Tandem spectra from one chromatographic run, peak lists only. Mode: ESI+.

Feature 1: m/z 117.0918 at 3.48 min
mz_values = [89.0588,117.0913];
intensity_values = [0.08,1.00];

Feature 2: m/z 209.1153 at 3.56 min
mz_values = [99.0831,105.0339,107.0775,127.1141,146.0971,149.0578,164.1134,176.0407,191.1098,192.1043,192.1440,209.1136];
intensity_values = [0.04,0.18,0.02,0.03,0.03,0.51,0.02,0.04,0.05,0.03,0.02,1.00];

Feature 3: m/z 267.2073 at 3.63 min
mz_values = [93.0722,96.0376,116.9600,120.0771,123.1180,139.1173,144.1351,162.0986,165.1383,166.1411,173.0788,174.0636,176.1570,183.0982,201.1177,204.1455,206.1699,207.1291,213.1088,214.0476,221.1154,221.1998,222.2092,231.1189,232.1361,238.1494,248.1261,249.1583,249.1865,250.1353,250.1780,251.1744,262.9896,265.1855,265.2628,267.2068];
intensity_values = [0.05,0.05,0.04,0.06,0.07,0.08,0.06,0.06,0.27,0.06,0.07,0.04,0.05,0.04,0.08,0.05,0.05,0.11,0.05,0.03,0.11,0.10,0.04,0.03,0.03,0.05,0.12,0.06,0.13,0.05,0.06,0.15,0.07,0.04,0.03,1.00];

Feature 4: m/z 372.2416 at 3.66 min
mz_values = [130.1223,135.1200,137.0631,139.1060,140.1067,172.0988,172.1239,182.1546,184.1005,184.1311,186.1141,186.1503,188.1280,192.1510,194.1173,200.1660,210.1509,212.1173,213.1203,228.1612,245.1395,256.1010,256.1434,257.1690,272.1771,308.2450,314.2384,335.2096,337.1749,352.2526,353.2214,356.2509,370.1555,370.1947,370.2309,372.2420];
intensity_values = [0.05,0.05,0.05,0.04,0.05,0.04,0.13,0.12,0.05,0.06,0.15,0.09,0.04,0.05,0.08,0.22,0.05,0.04,0.06,0.07,0.04,0.04,0.06,0.05,0.07,0.07,0.05,0.05,0.06,0.06,0.04,0.09,0.07,0.10,0.29,1.00];

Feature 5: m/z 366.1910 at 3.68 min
mz_values = [83.0845,95.0456,117.0910,123.0432,133.0923,151.1248,161.0922,163.1131,175.1597,177.0574,178.0858,191.1437,195.0635,199.1326,208.1099,219.1366,221.1661,224.1322,225.1134,233.1646,250.1391,289.1702,323.1924,331.1258,346.2184,347.1743,348.1754,349.1285,349.1820,349.2234,349.2540,364.1623,364.1945,364.2241,364.2541,366.1873];
intensity_values = [0.09,0.09,0.27,0.13,0.09,0.09,0.09,0.09,0.11,0.08,0.12,0.08,0.15,0.13,0.09,0.09,0.09,0.08,0.11,0.10,0.11,0.09,0.09,0.11,0.16,0.10,0.13,0.09,0.12,0.17,0.14,0.19,0.21,0.19,0.25,1.00];

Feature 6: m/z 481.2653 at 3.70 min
mz_values = [106.0433,183.0409,184.1451,210.0888,236.1726,249.1109,253.1197,253.1477,254.1599,262.1484,263.1584,265.1543,280.1176,280.1672,281.1686,282.1594,293.1451,293.2274,306.1258,306.2007,319.1994,320.2135,326.1707,327.1792,352.1460,394.1186,394.1545,395.1686,396.1891,461.2832,462.2354,463.2895,478.3641,479.2702,479.2936,481.2647];
intensity_values = [0.04,0.04,0.04,0.05,0.04,0.13,0.05,0.07,0.04,0.06,0.06,0.10,0.12,0.78,0.13,0.06,0.04,0.07,0.05,0.04,0.05,0.04,0.66,0.11,0.10,0.06,0.33,0.04,0.05,0.05,0.04,0.07,0.04,0.09,0.10,1.00];

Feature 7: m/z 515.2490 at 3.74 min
mz_values = [95.0492,128.0706,152.1145,156.0713,172.1334,174.0746,184.1319,214.1471,233.0766,235.1514,236.1747,261.1072,262.1609,265.1512,280.1660,281.1667,282.1859,286.1419,287.1408,310.1876,326.1728,327.1740,328.1935,350.1583,352.1562,355.2179,394.1530,395.1654,495.3457,496.3144,500.2953,512.2841,512.3254,513.2498,513.3461,515.2457];
intensity_values = [0.05,0.05,0.05,0.05,0.14,0.18,0.07,0.07,0.08,0.08,0.06,0.05,0.12,0.06,0.75,0.17,0.05,0.05,0.05,0.05,0.56,0.11,0.05,0.07,0.05,0.05,0.23,0.06,0.06,0.07,0.05,0.11,0.10,0.05,0.22,1.00];

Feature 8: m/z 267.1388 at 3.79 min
mz_values = [91.0573,95.0523,96.9907,97.0295,97.1000,133.0749,149.1082,151.0993,169.1116,207.0934,207.1206,213.0912,221.1563,223.1360,230.1039,233.1114,241.1272,248.1661,249.1419,251.1274,251.1685,251.2095];
intensity_values = [0.13,0.07,0.04,0.07,0.04,0.04,0.05,0.05,0.04,0.11,0.12,0.05,0.05,1.00,0.05,0.06,0.04,0.05,0.05,0.15,0.05,0.04];

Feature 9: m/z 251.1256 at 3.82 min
mz_values = [95.0515,99.0829,102.0851,103.0574,117.0677,118.0905,119.0777,122.0939,123.0833,124.0499,134.0278,137.0194,137.0648,149.0570,159.8884,163.0450,165.1308,166.0842,183.1199,191.1438,192.1310,193.1195,193.1434,204.1545,205.1159,213.0115,223.1164,233.1367,234.1419,235.1658,238.1150,249.1214,251.1256];
intensity_values = [0.02,0.03,0.01,0.02,0.02,0.01,0.03,0.02,0.02,0.02,0.02,0.02,0.01,0.02,0.03,0.03,0.02,0.18,0.03,0.03,0.03,0.04,0.02,0.03,0.02,0.02,0.05,0.02,0.02,0.03,0.02,0.02,1.00];

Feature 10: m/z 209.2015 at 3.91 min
mz_values = [93.0510,93.0708,95.0932,99.0470,105.0331,109.0331,109.0704,123.0725,133.1120,148.9592,149.0245,149.0606,149.0937,150.0880,152.1243,153.0908,153.1203,165.1444,169.1227,173.1277,174.0809,175.1399,179.1495,181.1172,190.1202,191.8413,192.0079,193.0900,193.1104,203.0677,209.2005];
intensity_values = [0.02,0.01,0.01,0.02,0.06,0.02,0.02,0.02,0.01,0.01,0.02,0.14,0.02,0.01,0.01,0.01,0.01,0.02,0.02,0.01,0.01,0.01,0.01,0.02,0.01,0.01,0.01,0.01,0.02,0.01,1.00];

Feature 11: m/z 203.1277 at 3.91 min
mz_values = [125.0920,143.1814,149.0975,149.1322,153.0973,171.0812,184.1361,185.1209,186.1419,187.7930,189.1143,203.1310];
intensity_values = [0.42,0.06,0.10,0.13,0.28,0.10,0.11,0.47,0.13,0.16,0.13,1.00];

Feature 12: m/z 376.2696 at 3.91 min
mz_values = [91.0555,110.1056,125.1001,127.0748,132.0968,149.0620,155.1003,156.1405,159.1140,160.0736,172.1335,184.1004,186.1263,186.1529,187.1139,188.0563,197.0260,212.1252,226.1331,228.1597,237.1443,238.1214,241.1348,247.1470,258.1657,266.1288,277.2282,311.1981,311.2217,341.2026,356.2253,357.2779,358.1774,360.1552,374.2474,374.2841];
intensity_values = [0.18,0.32,0.33,0.19,0.23,0.32,0.23,0.23,0.27,0.20,0.45,0.28,0.42,0.30,0.23,0.19,0.19,0.20,0.25,0.21,0.20,0.24,0.19,0.22,0.18,0.20,0.21,0.20,0.20,0.26,0.34,0.25,0.19,0.21,1.00,0.33];

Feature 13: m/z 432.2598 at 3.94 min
mz_values = [100.0804,101.0582,118.0837,148.0570,164.1104,170.1058,172.1346,182.1192,205.1236,212.1358,214.1238,228.1967,233.0740,261.1082,262.1206,272.1470,272.2207,277.2065,293.2123,295.2346,302.1941,311.2245,318.2134,412.2422,412.2867,413.2853,414.1720,414.2447,415.2165,415.2666,416.2712,430.1595,430.2343,430.2606,430.3152,432.2595];
intensity_values = [0.12,0.12,0.33,0.15,0.10,0.13,0.09,0.13,0.11,0.12,0.09,0.10,0.09,0.54,0.09,0.10,0.10,0.10,0.09,0.14,0.11,0.14,0.14,0.12,0.11,0.09,0.10,0.15,0.09,0.13,0.12,0.09,0.35,0.32,0.41,1.00];

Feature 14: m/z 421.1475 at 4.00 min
mz_values = [97.0245,107.0867,161.1027,166.1251,184.1344,185.1153,195.0866,198.1272,199.1352,221.1394,227.1164,243.0930,250.1434,252.1630,257.1230,261.1086,269.1545,274.1686,275.2094,307.1994,309.1497,313.2021,333.2081,355.2108,387.2522,401.2149,401.2776,402.2069,402.2607,403.2452,404.2409,418.2779,419.2312,419.2449,419.2812,421.1471];
intensity_values = [0.04,0.04,0.05,0.04,0.05,0.04,0.03,0.03,0.03,0.03,0.03,0.05,0.03,0.03,0.07,0.11,0.03,0.03,0.05,0.03,0.03,0.03,0.06,0.03,0.03,0.05,0.03,0.03,0.03,0.04,0.05,0.04,0.09,0.09,0.17,1.00];

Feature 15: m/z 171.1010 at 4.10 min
mz_values = [85.0668,97.0815,99.0438,101.0158,107.0562,107.0885,111.0485,135.0770,153.1003,171.1041];
intensity_values = [0.13,0.12,0.34,0.09,0.09,0.23,0.12,0.11,0.12,1.00];

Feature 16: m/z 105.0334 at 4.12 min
mz_values = [85.0274,95.0421,105.0353];
intensity_values = [0.07,0.03,1.00];

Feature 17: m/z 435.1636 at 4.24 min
mz_values = [120.0944,139.1137,175.1052,176.1185,177.1496,183.0960,189.0824,193.1019,213.1620,215.1613,216.1215,226.1231,233.1053,233.1520,235.1337,236.1299,243.0833,261.1053,262.1070,263.1204,267.1611,272.1524,276.1852,277.1809,312.2130,317.1404,377.1574,378.1573,415.2026,416.2523,417.2221,432.2617,433.2225,433.2764,433.3123,435.1620];
intensity_values = [0.01,0.01,0.01,0.01,0.01,0.01,0.01,0.01,0.01,0.01,0.01,0.01,0.01,0.01,0.02,0.01,0.01,0.01,0.01,0.01,0.01,0.01,0.01,0.01,0.01,0.01,0.02,0.01,0.01,0.01,0.01,0.01,0.02,0.01,0.02,1.00];

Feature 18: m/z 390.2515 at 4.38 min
mz_values = [91.0570,93.0691,95.0830,97.0202,109.1000,110.1015,112.0420,113.0643,118.0524,120.0463,130.0521,135.1101,148.0602,164.1548,165.0853,171.1029,172.1326,173.1186,174.1571,189.1112,212.1279,224.1314,227.1299,238.1523,240.1585,243.1131,244.1095,264.0824,270.2030,274.1949,294.2071,370.2573,373.2354,374.3148,388.2714,390.2483];
intensity_values = [0.05,0.10,0.09,0.07,0.05,0.06,0.11,0.07,0.54,0.08,0.20,0.08,0.07,0.06,0.05,0.09,0.07,0.09,0.07,0.10,0.06,0.09,0.08,0.06,0.07,0.07,0.06,0.05,0.06,0.07,0.11,0.07,0.07,0.06,0.17,1.00];

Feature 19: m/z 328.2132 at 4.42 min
mz_values = [95.0537,99.0798,109.1016,119.0855,125.0995,133.0949,139.1063,140.1067,141.1111,157.1190,158.1190,173.1147,177.1197,181.1234,185.1312,189.1115,193.1254,195.1344,205.1189,211.1320,212.1371,229.1373,273.1788,275.1958,291.1928,292.1759,293.2115,294.1989,308.2237,309.1621,309.2060,310.2027,311.2206,312.2298,326.2379,328.2123];
intensity_values = [0.04,0.07,0.04,0.05,0.07,0.04,0.08,1.00,0.13,0.14,0.12,0.11,0.04,0.06,0.05,0.13,0.25,0.05,0.04,0.33,0.05,0.05,0.05,0.05,0.19,0.06,0.54,0.08,0.06,0.05,0.19,0.25,0.38,0.04,0.06,0.05];

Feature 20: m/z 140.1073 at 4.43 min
mz_values = [83.0272,93.0656,95.0747,97.0497,97.0613,122.0798,122.0991,123.0430,123.1025,140.1048];
intensity_values = [0.05,0.10,0.02,0.07,0.08,0.05,0.06,0.06,0.06,1.00];

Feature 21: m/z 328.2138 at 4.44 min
mz_values = [95.0879,99.0484,99.0827,107.0850,122.0956,125.0981,139.1150,140.1075,147.1187,155.1107,157.1213,158.1197,159.1227,173.1171,189.0966,189.1152,193.1206,195.1386,197.1175,207.1397,211.1322,212.1362,273.1836,275.1995,291.1891,293.2111,294.2101,309.1936,310.1147,310.1562,310.1984,311.2189,312.2239,326.2152,326.2397,328.2097];
intensity_values = [0.11,0.08,0.09,0.12,0.07,0.15,0.23,0.58,0.09,0.16,0.24,0.40,0.08,0.24,0.13,0.14,0.20,0.08,0.12,0.10,0.87,0.07,0.07,0.18,0.24,1.00,0.19,0.14,0.09,0.08,0.50,0.67,0.18,0.11,0.10,0.16];

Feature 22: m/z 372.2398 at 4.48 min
mz_values = [85.0355,95.0831,97.0660,107.0841,165.1277,167.1464,177.0928,182.1187,183.1252,185.1158,193.1461,201.1297,202.1438,223.1030,225.1048,230.1713,279.2138,285.0985,293.2049,294.2183,295.2000,310.2101,317.2171,318.2161,323.1929,335.2076,336.2275,351.2697,352.2264,353.2085,353.2561,354.2210,355.2068,370.1489,370.2247,370.3010];
intensity_values = [0.10,0.19,0.16,0.11,0.17,0.12,0.11,0.69,0.31,0.18,0.11,0.12,0.37,0.12,0.14,0.24,0.16,0.11,0.11,0.14,0.15,0.12,0.13,0.12,0.11,0.13,0.11,0.12,0.11,0.20,0.22,1.00,0.19,0.10,0.59,0.16];

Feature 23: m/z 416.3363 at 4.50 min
mz_values = [130.1236,131.1206,139.1077,163.0719,170.1931,172.1304,173.1181,181.1207,187.0987,188.1256,212.1901,225.1083,226.1553,228.1558,228.1953,229.2000,230.1743,230.2110,231.2097,242.2185,243.1240,261.1140,269.1439,284.2224,293.2201,300.2103,302.2296,303.2318,311.2196,336.2269,361.2019,396.3160,398.3271,414.2403,414.3121,416.3348];
intensity_values = [0.35,0.04,0.04,0.03,0.03,0.07,0.05,0.03,0.04,0.05,0.06,0.07,0.04,0.04,0.09,0.03,0.05,0.33,0.03,0.04,0.03,0.04,0.03,0.10,0.03,0.07,0.13,0.04,0.04,0.03,0.03,0.04,0.04,0.04,0.28,1.00];

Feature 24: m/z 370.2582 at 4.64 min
mz_values = [119.0754,139.1120,155.1002,173.1230,182.0840,195.1039,197.1177,207.0955,210.1257,211.0984,211.1357,213.1206,219.1223,223.1360,234.1160,235.1335,239.1664,250.1182,253.1647,254.1387,257.1360,277.1969,334.2336,335.2278,338.2290,350.2141,351.1948,351.2508,352.2332,352.2869,353.2635,354.1945,368.1155,368.2440,368.3125,370.2595];
intensity_values = [0.03,0.02,0.02,0.02,0.02,0.03,0.02,0.03,0.02,0.02,0.04,0.03,0.03,0.02,0.02,0.03,0.02,0.02,0.03,0.06,0.03,0.02,0.07,0.04,0.05,0.03,0.03,0.03,0.12,0.02,0.03,0.02,0.02,0.30,0.06,1.00];

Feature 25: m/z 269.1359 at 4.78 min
mz_values = [96.0445,97.0588,107.0856,109.0687,109.0965,111.1145,115.0370,123.1129,125.1265,128.1127,135.1166,137.1345,139.0649,139.0984,149.0971,156.0507,156.1742,157.1809,163.1475,167.0758,171.1044,181.0421,187.1422,189.1229,193.1428,205.1623,210.1547,233.1475,235.2010,240.1915,249.1870,251.1693,251.2055,252.1758,267.1426,269.1327];
intensity_values = [0.09,0.13,0.10,0.11,0.10,0.09,0.08,0.08,0.09,0.10,0.11,0.12,0.11,0.11,0.09,0.08,0.21,0.25,0.11,0.10,0.10,0.13,0.09,0.08,0.13,0.10,0.10,0.09,0.14,0.08,0.09,0.14,0.19,0.18,0.10,1.00];

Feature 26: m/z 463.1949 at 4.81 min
mz_values = [105.0763,146.0987,161.0983,164.1066,167.0982,172.1296,223.1278,225.1167,228.1384,229.1440,233.0691,243.0842,267.0982,273.1812,278.2195,291.1902,293.1977,296.1434,322.2305,347.1055,349.2562,351.1841,379.1776,397.2428,428.2489,432.2687,443.2663,444.2639,446.2244,446.2978,449.3247,460.3101,460.3349,461.2758,461.3195,463.1942];
intensity_values = [0.02,0.02,0.03,0.03,0.03,0.05,0.02,0.03,0.02,0.02,0.02,0.05,0.02,0.02,0.02,0.02,0.02,0.02,0.03,0.06,0.02,0.02,0.02,0.02,0.04,0.08,0.04,0.02,0.02,0.03,0.02,0.02,0.02,0.05,0.08,1.00];

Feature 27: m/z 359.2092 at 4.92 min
mz_values = [95.0839,99.0816,105.0328,113.1034,119.0869,125.0957,153.0895,163.0689,165.0809,169.1434,170.1231,175.1118,179.1076,179.1259,189.0703,189.1098,197.1215,207.0880,215.1287,225.0928,247.2300,256.1247,261.2256,265.2581,266.2623,277.2099,279.2289,296.1883,296.2322,297.2430,313.1966,340.1757,341.2104,343.2650,357.2600,359.2068];
intensity_values = [0.12,0.13,0.08,0.05,0.08,0.16,0.06,0.19,0.06,0.14,0.08,0.06,0.09,0.06,0.06,0.05,0.15,0.05,0.12,0.10,0.11,0.05,0.10,0.17,0.09,0.17,0.13,0.06,0.20,0.25,0.11,0.07,0.26,0.07,0.06,1.00];

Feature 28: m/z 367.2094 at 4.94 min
mz_values = [181.0899,191.1052,195.0712,195.1013,222.1100,223.0950,249.1131,249.2310,267.1249,277.2228,289.1761,305.1697,333.2123,350.2360,365.1366,365.1972,365.3190,367.2068];
intensity_values = [0.05,0.05,0.07,0.09,0.05,0.06,0.10,0.04,0.04,0.14,0.08,0.19,0.04,0.08,1.00,0.36,0.14,0.24];

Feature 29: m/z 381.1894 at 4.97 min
mz_values = [90.0465,95.0815,97.0965,98.9857,102.0568,127.1122,128.1495,135.1124,148.0611,149.0571,181.1645,201.1130,204.1084,209.1232,217.1942,221.0911,221.1183,227.1180,235.1891,263.2395,264.2192,281.2293,297.1920,334.2247,337.2065,344.2249,347.7924,361.2572,363.2491,364.2084,364.2516,365.2365,379.2114,379.2394,379.2827,381.1883];
intensity_values = [0.04,0.06,0.05,0.05,0.15,0.05,0.06,0.06,0.18,0.05,0.06,0.07,0.05,0.07,0.12,0.06,0.12,0.05,0.07,0.07,0.05,0.05,0.05,0.05,0.09,0.06,0.05,0.04,0.06,0.08,0.07,0.12,0.13,0.18,0.12,1.00];

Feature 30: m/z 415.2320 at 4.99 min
mz_values = [101.0234,109.0971,125.0971,130.0852,137.0900,155.1015,165.0847,171.1003,173.1179,174.1498,179.1064,181.1197,187.1462,189.1012,197.1211,200.2036,207.0942,225.0968,225.1147,227.1337,229.1476,241.1447,243.1256,277.2185,302.2364,381.2883,395.2941,397.2023,398.2863,398.3263,399.1260,399.2358,413.2401,413.2797,413.3522,415.2265];
intensity_values = [0.71,0.39,1.00,0.21,0.25,0.41,0.24,0.23,0.63,0.55,0.35,0.35,0.22,0.29,0.24,0.21,0.41,0.23,0.33,0.24,0.49,0.28,0.35,0.37,0.34,0.28,0.34,0.30,0.40,0.23,0.22,0.23,0.24,0.77,0.25,0.37];

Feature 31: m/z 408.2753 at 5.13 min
mz_values = [102.0591,113.0956,130.0466,131.0518,135.1166,137.0985,148.0613,149.1375,150.1585,167.1027,169.0968,173.1277,177.1360,192.1432,193.1397,199.0585,199.1247,235.2186,243.2140,244.2034,253.1369,259.2134,261.2182,264.1357,273.1823,276.1960,279.1905,288.2090,293.1989,304.1968,317.2326,361.2352,362.2620,390.2648,406.2808,406.3412];
intensity_values = [0.06,0.09,0.24,0.06,0.07,0.06,1.00,0.08,0.07,0.06,0.06,0.09,0.06,0.12,0.07,0.06,0.08,0.08,0.15,0.06,0.06,0.06,0.46,0.06,0.07,0.07,0.06,0.06,0.14,0.07,0.06,0.07,0.07,0.11,0.14,0.07];

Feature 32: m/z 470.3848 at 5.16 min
mz_values = [99.0790,109.1002,144.1399,152.1091,153.0960,165.1295,170.1163,171.1207,172.1305,173.1039,178.1308,186.1511,188.0909,188.1287,189.1009,189.1346,213.1288,229.1207,233.0668,261.1139,265.1388,268.2187,273.1864,283.1228,293.2070,295.2238,298.2703,451.2720,452.2520,452.3004,453.2658,453.3156,454.2791,468.3044,468.3420,470.3846];
intensity_values = [0.01,0.02,0.03,0.05,0.04,0.02,0.21,0.01,0.02,0.02,0.01,0.03,0.02,0.29,0.02,0.04,0.02,0.02,0.02,0.03,0.02,0.02,0.02,0.02,0.04,0.02,0.03,0.02,0.02,0.04,0.02,0.02,0.02,0.06,0.08,1.00];

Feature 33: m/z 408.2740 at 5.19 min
mz_values = [84.0469,95.0893,102.0499,109.1017,111.0783,130.0500,135.1290,148.0624,149.0655,155.1486,163.1400,174.0643,191.1474,195.1110,198.1203,222.1153,224.1235,236.2227,238.1494,243.2139,259.1766,261.2216,262.2420,277.2102,279.2250,305.2053,344.2399,346.2675,362.2691,371.2120,389.2165,390.2688,391.1572,392.2746,406.2371,406.2608];
intensity_values = [0.09,0.12,0.18,0.08,0.09,0.29,0.08,1.00,0.18,0.09,0.09,0.08,0.07,0.08,0.09,0.07,0.07,0.08,0.08,0.09,0.07,0.49,0.09,0.09,0.07,0.07,0.07,0.11,0.07,0.08,0.11,0.14,0.08,0.08,0.14,0.15];

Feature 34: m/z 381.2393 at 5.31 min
mz_values = [95.0847,98.9841,109.1003,135.1166,139.1088,165.1611,210.1496,217.1533,247.2410,265.2546,266.2521,379.2046,379.2458];
intensity_values = [0.08,0.49,0.06,0.06,0.05,0.04,0.04,0.04,0.07,1.00,0.11,0.05,0.12];

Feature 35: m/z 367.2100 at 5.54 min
mz_values = [94.0685,95.0093,119.0840,123.0306,131.0728,151.0721,151.0901,163.0786,167.0947,169.0873,171.1211,183.0865,183.1078,193.0844,193.1250,195.1032,207.0544,207.0990,221.1120,241.1031,242.1481,249.1484,259.2081,273.1778,275.2055,277.1858,291.1920,292.1896,310.2037,349.2500,351.2456,365.0462,365.1374,365.2340,365.3220,367.2118];
intensity_values = [0.04,0.06,0.04,0.06,0.04,0.08,0.04,0.07,0.04,0.04,0.06,0.04,0.05,0.06,0.15,0.23,0.04,1.00,0.28,0.04,0.05,0.05,0.05,0.06,0.07,0.04,0.16,0.07,0.05,0.13,0.06,0.05,0.88,0.16,0.06,0.30];

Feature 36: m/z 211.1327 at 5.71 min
mz_values = [75.0313,95.0797,99.0468,105.0097,105.0312,105.0698,123.0153,133.1007,149.0610,149.1335,157.1007,160.1338,175.1144,193.0871,193.1251,195.1390,211.1366];
intensity_values = [0.07,0.06,0.06,0.08,0.25,0.08,0.08,0.05,1.00,0.06,0.05,0.10,0.12,0.09,0.17,0.09,0.57];

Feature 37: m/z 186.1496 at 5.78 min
mz_values = [117.1150,124.1122,146.0352,151.1110,162.9763,163.0383,167.0874,167.1313,169.1230,175.9648,186.1518];
intensity_values = [0.13,0.10,0.10,0.06,0.04,0.11,0.10,0.13,0.08,0.04,1.00];

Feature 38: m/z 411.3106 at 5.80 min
mz_values = [99.0789,129.1057,130.0250,130.0423,130.0762,130.1216,137.0957,148.0553,157.0862,161.1305,167.1426,171.1172,173.1172,177.1305,179.1428,189.1086,195.1018,195.1411,213.1392,222.1773,239.1689,239.1970,248.1503,249.2220,253.1913,277.2125,293.2181,295.1565,295.2245,296.2246,316.2050,392.2783,393.2949,394.2871,409.2195,409.2861];
intensity_values = [0.58,0.25,0.23,0.24,0.21,0.55,0.18,0.35,0.19,0.29,0.40,0.25,0.77,0.87,0.19,0.79,0.22,0.76,0.28,0.24,0.20,0.30,0.21,0.33,0.27,1.00,0.33,0.25,0.50,0.21,0.18,0.24,0.30,0.29,0.39,0.92];

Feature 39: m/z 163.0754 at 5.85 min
mz_values = [91.0587,105.0328,107.0777,163.0729];
intensity_values = [0.08,0.44,0.11,1.00];

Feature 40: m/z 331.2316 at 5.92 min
mz_values = [93.0696,95.0870,97.0072,105.0350,109.1063,115.0546,149.0609,155.0906,157.0958,169.1255,175.1164,181.0723,181.1314,187.0762,199.1647,211.1542,229.1198,233.2327,238.1205,243.1568,263.2397,269.2067,269.2713,279.2269,293.2247,295.1075,295.1779,295.2185,295.2509,313.1837,313.2189,314.2295,315.1053,315.1301,315.1983,331.2341];
intensity_values = [0.12,0.26,0.09,0.13,0.11,0.11,0.86,0.12,0.12,0.12,0.15,0.19,0.10,0.11,0.11,0.17,0.11,0.12,0.10,0.10,0.11,0.10,0.11,0.12,0.11,0.10,0.14,0.32,0.13,0.29,1.00,0.11,0.19,0.10,0.65,0.64];

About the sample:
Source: Homo sapiens
Mass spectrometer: maXis
Study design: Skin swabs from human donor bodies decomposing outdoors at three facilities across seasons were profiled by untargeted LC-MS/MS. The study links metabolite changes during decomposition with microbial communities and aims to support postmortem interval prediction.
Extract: 80% methanol
Treatment: decomposition of donor body outdoors
Clinical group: deceased
Method: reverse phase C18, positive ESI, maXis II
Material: skin swab
Data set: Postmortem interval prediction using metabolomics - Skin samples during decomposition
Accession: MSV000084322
